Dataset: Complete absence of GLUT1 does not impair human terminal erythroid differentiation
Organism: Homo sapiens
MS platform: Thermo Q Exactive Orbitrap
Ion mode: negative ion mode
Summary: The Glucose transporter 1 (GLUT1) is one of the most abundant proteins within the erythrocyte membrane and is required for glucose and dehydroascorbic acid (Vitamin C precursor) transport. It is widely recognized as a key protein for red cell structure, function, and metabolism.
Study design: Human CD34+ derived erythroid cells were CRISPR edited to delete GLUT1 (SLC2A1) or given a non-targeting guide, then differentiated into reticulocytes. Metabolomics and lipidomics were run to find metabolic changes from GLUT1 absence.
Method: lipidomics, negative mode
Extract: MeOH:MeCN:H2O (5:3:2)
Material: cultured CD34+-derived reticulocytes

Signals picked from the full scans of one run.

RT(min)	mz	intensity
1.65	950.1647	8.2e3
1.65	148.9690	8.0e3
1.65	201.0152	7.8e3
1.65	381.2284	1.7e4
1.65	148.0505	1.6e4
1.65	253.1442	1.4e4
1.65	189.9788	1.2e4
1.65	273.1346	1.1e4
1.65	192.1021	1.0e4
1.65	227.9895	9.3e3
1.65	245.9033	8.7e3
1.66	289.1810	5.8e4
1.66	245.1503	1.2e4
1.66	594.3407	1.0e4
1.66	180.1134	9.8e3
1.67	313.1812	1.5e4
1.67	191.0819	1.2e4
1.67	243.1348	9.3e3
1.68	341.1251	1.7e4
1.68	205.0976	1.2e4
1.68	343.1913	1.1e4
1.68	473.2182	5.2e4
1.68	143.9902	1.8e4
1.68	235.9637	1.1e4
1.68	227.1398	1.0e4
1.68	201.0763	9.7e3
1.69	219.9770	2.8e4
1.69	481.2957	1.8e4
1.69	203.9994	1.3e4
1.69	373.0452	1.3e4
1.69	226.1194	1.1e4
1.70	391.2856	1.4e5
1.70	467.2648	1.1e5
1.70	153.1022	8.4e4
1.70	512.1826	3.0e4
1.70	563.2301	2.6e4
1.70	511.1841	2.2e4
1.70	237.9500	1.8e4
1.70	283.1916	1.5e4
1.70	1157.1688	1.4e4
